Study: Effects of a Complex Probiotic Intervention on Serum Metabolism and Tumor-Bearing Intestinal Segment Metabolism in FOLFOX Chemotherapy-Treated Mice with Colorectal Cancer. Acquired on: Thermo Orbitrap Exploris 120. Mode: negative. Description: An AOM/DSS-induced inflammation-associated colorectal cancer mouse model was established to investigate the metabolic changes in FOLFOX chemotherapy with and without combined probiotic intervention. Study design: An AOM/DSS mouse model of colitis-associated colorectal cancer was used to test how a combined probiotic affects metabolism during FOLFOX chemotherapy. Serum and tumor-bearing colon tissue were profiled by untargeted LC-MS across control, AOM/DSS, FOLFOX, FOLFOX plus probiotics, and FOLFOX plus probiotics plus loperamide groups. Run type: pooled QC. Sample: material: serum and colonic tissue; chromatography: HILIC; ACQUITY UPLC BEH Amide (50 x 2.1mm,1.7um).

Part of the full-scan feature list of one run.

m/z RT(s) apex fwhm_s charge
253.049 222 2.6e5 5 -
679.181 222 2.5e5 3 1
192.988 222 1.9e5 3 -
659.175 222 1.5e5 3 -
302.100 222 1.7e6 3 1
228.063 222 6.1e5 3 -
210.053 222 5.9e5 3 -
431.189 222 4.8e5 3 -
130.050 222 4.2e5 4 -
114.019 222 4.2e5 5 -
180.054 222 3.9e5 3 -
677.202 222 3.4e5 3 -
131.082 222 3.4e5 3 -
345.094 222 2.6e5 3 -
125.900 222 2.0e5 38 -
354.071 222 1.8e5 3 -
541.191 222 1.6e5 3 -
425.129 223 1.1e6 2 -
146.965 223 5.5e5 3 -
431.142 223 4.9e5 3 -
378.053 223 4.8e5 5 -
324.092 223 4.4e5 4 -
85.029 223 2.3e5 3 -
156.030 223 1.7e5 3 -
296.050 224 1.2e6 5 -
640.184 224 1.1e6 3 -
217.046 224 8.8e5 3 -
409.161 224 8.4e5 3 -
708.186 224 7.2e5 2 -
686.205 224 6.4e5 2 -
231.061 224 5.6e5 4 -
572.182 224 4.5e5 3 -
457.134 224 4.2e5 3 -
646.198 224 3.3e5 3 -
578.195 224 3.3e5 3 -
275.087 224 3.0e5 3 -
594.164 224 2.6e5 3 -
662.167 224 2.4e5 2 -
236.029 224 2.0e5 4 -
600.178 224 1.7e5 3 -
346.992 224 1.7e5 3 -
666.140 224 1.8e6 2 -
620.119 224 1.8e6 3 1
688.122 224 1.5e6 2 -
151.056 224 1.4e6 3 -
134.049 224 1.1e6 3 -
361.100 224 1.1e6 3 -
399.056 224 9.8e5 3 1
562.090 224 8.8e5 3 -
107.066 224 8.0e5 3 -
467.058 224 7.5e5 3 -
626.133 224 7.4e5 3 -
135.980 224 6.9e5 3 -
642.103 224 5.4e5 3 -
636.093 224 4.5e5 3 1
367.114 224 4.3e5 2 -
230.066 224 4.2e5 5 -
147.042 224 3.9e5 3 -
152.995 224 3.1e5 7 -
154.062 224 3.0e5 8 -
78.959 224 3.0e5 5 -
166.014 224 3.0e5 4 -
215.045 224 2.9e5 3 -
227.043 224 2.8e5 3 -
404.088 224 2.3e5 3 -
151.062 224 2.2e5 3 -
795.167 224 2.1e5 3 -
181.985 224 2.0e5 3 -
226.996 224 1.8e5 5 -
209.029 224 1.8e5 3 -
239.034 224 1.7e5 3 -
328.235 224 1.7e5 111 -
313.973 224 1.7e5 3 -
405.064 225 1.9e6 4 1
191.019 225 1.4e6 4 -
299.025 225 1.2e6 4 -
552.117 225 1.1e6 3 1
136.964 225 1.0e6 7 -
574.100 225 9.5e5 4 1
327.107 225 9.4e5 3 -
558.131 225 7.7e5 3 -
243.061 225 6.9e5 3 -
331.054 225 6.8e5 3 -
580.113 225 6.6e5 3 -
411.078 225 6.6e5 4 -
556.162 225 5.9e5 3 -
305.044 225 5.5e5 4 -
285.012 225 5.2e5 2 -
468.060 225 4.1e5 3 -
245.970 225 3.9e5 3 -
568.091 225 3.7e5 3 -
488.160 225 3.6e5 4 -
421.038 225 3.6e5 4 -
596.084 225 3.3e5 3 -
590.073 225 3.2e5 3 -
293.098 225 3.2e5 3 -
811.136 225 3.1e5 3 -
536.062 225 2.9e5 3 -
299.112 225 2.7e5 3 -
327.059 225 2.3e5 3 -
